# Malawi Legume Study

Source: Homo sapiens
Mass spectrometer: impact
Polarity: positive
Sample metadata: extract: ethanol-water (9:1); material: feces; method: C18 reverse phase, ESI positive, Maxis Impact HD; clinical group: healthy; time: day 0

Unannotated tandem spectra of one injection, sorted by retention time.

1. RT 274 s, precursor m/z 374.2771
below 5%: m/z 185.1325, 227.1791
5-20%: m/z 374.2784, 239.1806, 213.1655, 245.1514, 145.1006, 337.2523, 254.1995, 199.1484, 357.2679, 159.1159
above 20% of base peak: m/z 355.2634, 356.2644

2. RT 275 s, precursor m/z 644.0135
5-20%: m/z 641.0453, 641.5214, 373.9674, 175.0242, 243.9483, 310.8524, 189.0069, 279.9363, 563.7264, 618.8809, 330.1612, 465.2394
above 20% of base peak: m/z 644.0095, 602.0236

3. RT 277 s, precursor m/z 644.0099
5-20%: m/z 641.0045, 602.0165, 121.1169, 227.9362, 454.8901, 622.0605, 245.0379, 333.1018, 565.3196, 496.1175, 265.1346, 177.0195, 397.3145
above 20% of base peak: m/z 644.0125

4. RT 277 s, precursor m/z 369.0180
above 20% of base peak: m/z 292.1201, 247.9366, 79.0547, 338.4129, 245.9339, 285.1953, 367.3648, 327.1895, 347.0335, 363.0075, 80.0533, 337.9638, 350.0032, 354.9732

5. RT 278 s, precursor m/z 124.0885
5-20%: m/z 79.0539, 84.0630
above 20% of base peak: m/z 124.0863

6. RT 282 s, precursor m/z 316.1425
5-20%: m/z 314.1711, 149.0369, 134.0962, 258.0633, 240.0112, 190.8815, 88.0743, 120.0801, 124.0716, 169.1367, 245.0234, 118.0001
above 20% of base peak: m/z 149.0601, 180.1024

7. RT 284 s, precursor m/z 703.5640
below 5%: m/z 172.9394, 84.9003, 566.5380, 578.8437, 377.0306, 160.9440, 367.3462
5-20%: m/z 645.0094, 185.0721, 124.9983, 299.1517, 700.5038
above 20% of base peak: m/z 184.0741, 644.0054

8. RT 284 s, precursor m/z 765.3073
5-20%: m/z 300.1428, 587.2922, 299.0938, 469.6964, 762.3264, 166.0916
above 20% of base peak: m/z 299.1423, 475.1733, 464.2211, 180.1010, 640.2402, 763.3229, 297.1238, 303.1751

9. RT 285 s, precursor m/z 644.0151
5-20%: m/z 291.2396, 641.0194, 204.0393, 348.0972, 269.1826, 603.0281, 320.9748, 486.5830, 641.2773, 222.8835, 475.0869, 381.0205, 549.0205
above 20% of base peak: m/z 644.0112

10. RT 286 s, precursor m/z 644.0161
5-20%: m/z 126.1029, 602.0551, 516.8400, 619.0190, 181.0219, 327.1269, 189.0335, 445.0282, 622.0233, 329.1516, 540.5822, 597.2294, 515.0173
above 20% of base peak: m/z 644.0110

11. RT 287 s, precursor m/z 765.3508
5-20%: m/z 763.3242, 476.1791, 301.1574, 465.2254, 303.1675, 705.9886, 640.2441, 257.1274, 370.0939, 464.2091, 86.1010, 243.1462
above 20% of base peak: m/z 299.1387, 475.1727

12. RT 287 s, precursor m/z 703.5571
below 5%: m/z 326.0147, 645.0183, 684.0000, 123.0789, 131.9741, 566.5621, 597.9598, 664.3484
5-20%: m/z 125.0004, 185.0800
above 20% of base peak: m/z 184.0740, 644.0117

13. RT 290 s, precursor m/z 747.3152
5-20%: m/z 300.1371, 747.3232, 644.0270, 167.0374, 142.9169, 463.1871, 645.1564, 211.1150, 490.1299, 443.1886, 609.2440, 718.9316
above 20% of base peak: m/z 299.1395, 461.1914

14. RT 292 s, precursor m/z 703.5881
below 5%: m/z 185.0743, 520.2694, 247.8904, 189.0433, 83.0641, 162.0203, 179.0197, 129.1006, 330.0143, 640.9834, 362.9167
5-20%: m/z 703.5790
above 20% of base peak: m/z 184.0741, 644.0126

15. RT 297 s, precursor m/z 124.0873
5-20%: m/z 84.0453
above 20% of base peak: m/z 124.0865

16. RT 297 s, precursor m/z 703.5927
below 5%: m/z 291.1757, 142.9341, 369.1192, 471.0266, 340.2932, 333.1685, 553.4851
5-20%: m/z 185.0765, 644.0109, 124.9980
above 20% of base peak: m/z 184.0735

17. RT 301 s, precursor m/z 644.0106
5-20%: m/z 641.3082, 602.0339, 553.6094, 464.2307, 201.0345, 508.5085, 346.0355, 537.2164, 584.0355, 250.0619, 214.9416, 539.4305, 487.3849
above 20% of base peak: m/z 644.0134

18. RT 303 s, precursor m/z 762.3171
below 5%: m/z 271.1453, 241.1357, 301.1493, 762.3118
5-20%: m/z 476.1728
above 20% of base peak: m/z 299.1391, 475.1712, 300.1442

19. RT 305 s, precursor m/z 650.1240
5-20%: m/z 327.0797, 338.1066, 311.0572, 348.0392, 459.0815, 350.0308
above 20% of base peak: m/z 454.0872, 648.1378, 346.0333, 337.1093, 456.0857, 340.0851, 458.0852, 455.0884

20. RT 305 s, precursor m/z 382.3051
above 20% of base peak: m/z 293.1513, 299.1408, 97.0254, 300.1438, 85.0284, 331.2171, 369.0768, 123.1171, 217.0352, 237.1356, 285.1171, 253.1352, 370.0100, 336.1326

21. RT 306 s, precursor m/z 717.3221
5-20%: m/z 431.1878, 586.2692, 300.1405, 184.0789, 643.5993, 258.9948, 255.1257, 340.9939, 348.3841, 509.7081, 672.4887, 528.1442, 585.2822
above 20% of base peak: m/z 299.1405

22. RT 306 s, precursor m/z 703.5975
5-20%: m/z 644.0171, 185.0793
above 20% of base peak: m/z 184.0734

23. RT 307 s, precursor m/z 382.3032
5-20%: m/z 85.0272, 109.0995, 331.2115, 211.0903, 314.1552, 370.0114, 171.0746, 225.0992, 299.1293, 225.1401, 300.1441, 293.1328
above 20% of base peak: m/z 382.2975, 380.2769

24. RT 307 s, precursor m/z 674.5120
above 20% of base peak: m/z 537.4875, 184.0668, 578.7653, 521.0352, 526.6656, 657.4794, 161.1340, 536.5391, 631.2414, 181.0470, 589.0077, 262.0143, 613.8241, 198.1257

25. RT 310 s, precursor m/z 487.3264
5-20%: m/z 300.2638, 485.2631, 446.6604, 411.0406, 465.2392, 469.2820, 479.9329, 262.9577, 263.1286, 392.8418, 419.8457, 269.0040, 341.1511
above 20% of base peak: m/z 487.3248

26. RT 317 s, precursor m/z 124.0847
below 5%: m/z 84.9594, 97.0273
above 20% of base peak: m/z 124.0873

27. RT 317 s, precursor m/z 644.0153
5-20%: m/z 574.5761, 541.0731, 346.0118, 276.0955, 127.0414, 167.1044, 250.0294, 291.1138, 337.1027, 117.9947, 593.6470, 525.8134
above 20% of base peak: m/z 644.0067, 454.0938

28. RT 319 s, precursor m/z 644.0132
5-20%: m/z 346.0299, 317.0648, 217.0419, 327.0782, 455.0894, 589.2887, 168.0412, 545.0410, 561.7499, 232.9608, 274.0754, 549.1329
above 20% of base peak: m/z 644.0105, 454.0888

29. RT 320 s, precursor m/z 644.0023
5-20%: m/z 454.0852, 455.0841, 346.0331, 385.2731, 465.9474, 618.0728, 281.1635, 291.0936, 309.0755, 260.9614, 291.0526, 495.1837, 376.0676
above 20% of base peak: m/z 644.0108

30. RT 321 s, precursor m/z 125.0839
5-20%: m/z 120.9816, 84.9600
above 20% of base peak: m/z 125.0829, 102.9708
